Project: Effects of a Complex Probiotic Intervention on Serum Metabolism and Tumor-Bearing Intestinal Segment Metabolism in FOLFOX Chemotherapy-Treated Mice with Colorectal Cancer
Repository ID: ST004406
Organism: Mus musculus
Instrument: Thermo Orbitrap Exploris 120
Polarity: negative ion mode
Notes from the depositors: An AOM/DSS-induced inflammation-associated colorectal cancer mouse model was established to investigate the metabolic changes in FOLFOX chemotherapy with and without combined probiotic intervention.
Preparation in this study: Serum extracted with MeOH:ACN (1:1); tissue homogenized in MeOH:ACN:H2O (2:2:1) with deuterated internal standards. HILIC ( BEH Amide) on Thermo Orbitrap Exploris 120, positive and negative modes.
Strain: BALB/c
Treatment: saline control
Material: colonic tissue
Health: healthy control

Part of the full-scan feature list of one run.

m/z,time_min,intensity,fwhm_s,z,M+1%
118.942,4.04,3.5e5,3,-,-
252.942,4.04,2.6e5,3,-,-
178.950,4.04,1.8e5,3,-,-
251.957,4.05,2.1e6,3,-,-
226.995,4.05,1.5e6,3,-,-
288.949,4.05,1.4e6,3,-,-
337.033,4.05,1.1e6,3,-,-
270.938,4.05,6.4e5,3,-,-
210.972,4.05,6.4e5,3,-,-
550.974,4.05,5.9e5,2,-,-
398.998,4.05,5.3e5,3,-,-
196.894,4.05,4.1e5,4,-,-
444.021,4.05,4.0e5,3,-,-
253.915,4.05,4.0e5,3,-,-
243.986,4.05,3.7e5,2,-,-
352.044,4.05,3.6e5,3,-,-
287.952,4.05,3.4e5,2,-,-
316.115,4.05,3.4e5,18,-,-
210.910,4.05,2.8e5,3,-,-
265.973,4.05,2.8e5,3,-,-
312.854,4.05,2.7e5,2,-,-
196.985,4.05,2.5e5,4,-,-
177.003,4.05,2.4e5,5,-,-
208.952,4.05,2.3e5,3,-,-
168.006,4.05,2.2e5,5,-,-
353.028,4.05,2.2e5,3,-,-
280.019,4.05,2.1e5,8,-,-
269.941,4.05,1.7e5,4,-,-
564.104,4.05,1.7e5,3,-,-
306.856,4.05,1.7e5,2,-,-
309.854,4.05,1.7e5,3,-,-
96.969,4.06,2.1e6,3,-,-
453.006,4.06,1.9e6,3,-,-
153.990,4.06,1.6e6,4,-,-
257.006,4.06,1.1e6,5,-,-
347.037,4.06,9.0e5,3,-,-
468.980,4.06,6.3e5,3,-,-
475.065,4.06,4.6e5,3,-,-
809.054,4.06,4.1e5,3,-,-
467.032,4.06,4.0e5,3,-,-
280.981,4.06,3.7e5,3,-,-
513.037,4.06,3.4e5,4,-,-
362.048,4.06,3.0e5,3,-,-
510.037,4.06,2.9e5,3,-,-
825.027,4.06,2.7e5,3,-,-
83.265,4.06,2.2e5,2,-,-
434.008,4.06,2.0e5,3,-,-
326.924,4.06,1.7e5,3,-,-
78.959,4.07,2.2e6,9,-,-
705.079,4.07,1.5e6,3,-,-
787.074,4.07,1.3e6,3,-,-
317.027,4.07,1.2e6,4,1,8
680.120,4.07,6.1e5,3,-,-
592.102,4.07,5.8e5,3,-,-
323.987,4.07,5.4e5,3,-,-
489.039,4.07,5.0e5,3,-,-
241.011,4.07,4.8e5,3,-,-
418.035,4.07,4.6e5,4,-,-
771.108,4.07,3.9e5,3,-,-
165.040,4.07,3.1e5,4,-,-
254.990,4.07,3.0e5,3,-,-
384.982,4.07,2.6e5,5,-,-
518.067,4.07,2.5e5,3,-,-
437.030,4.07,2.4e5,3,-,-
359.053,4.07,2.2e5,3,-,-
356.996,4.07,2.1e5,4,-,-
625.029,4.07,2.0e5,3,-,-
640.141,4.07,1.5e5,3,-,-
284.967,4.07,1.5e5,3,-,-
563.076,4.08,1.9e6,3,1,16
521.065,4.08,1.8e6,3,-,-
268.915,4.08,1.3e6,3,-,-
313.990,4.08,1.3e6,3,-,-
240.974,4.08,1.3e6,3,-,-
635.097,4.08,1.2e6,3,1,18
268.973,4.08,1.1e6,3,-,-
315.011,4.08,1.0e6,5,1,9
285.000,4.08,9.6e5,4,-,-
656.109,4.08,9.2e5,3,-,-
471.029,4.08,8.4e5,3,-,-
621.081,4.08,7.2e5,3,-,-
287.016,4.08,7.0e5,5,-,-
326.978,4.08,6.2e5,5,-,-
303.011,4.08,6.2e5,4,-,-
497.064,4.08,5.7e5,4,-,-
398.953,4.08,5.3e5,3,-,-
313.004,4.08,5.0e5,4,-,-
270.930,4.08,4.7e5,3,-,-
209.029,4.08,4.5e5,5,-,-
300.011,4.08,4.4e5,4,-,-
653.108,4.08,4.3e5,3,-,-
242.990,4.08,3.1e5,4,-,-
445.035,4.08,2.8e5,3,-,-
361.016,4.08,2.7e5,4,-,-
678.091,4.08,2.6e5,3,-,-
460.084,4.08,1.9e5,3,-,-
274.055,4.08,1.8e5,3,-,-
415.305,4.08,1.7e5,69,-,-
397.028,4.08,1.6e5,3,-,-
379.027,4.08,1.6e5,4,-,-
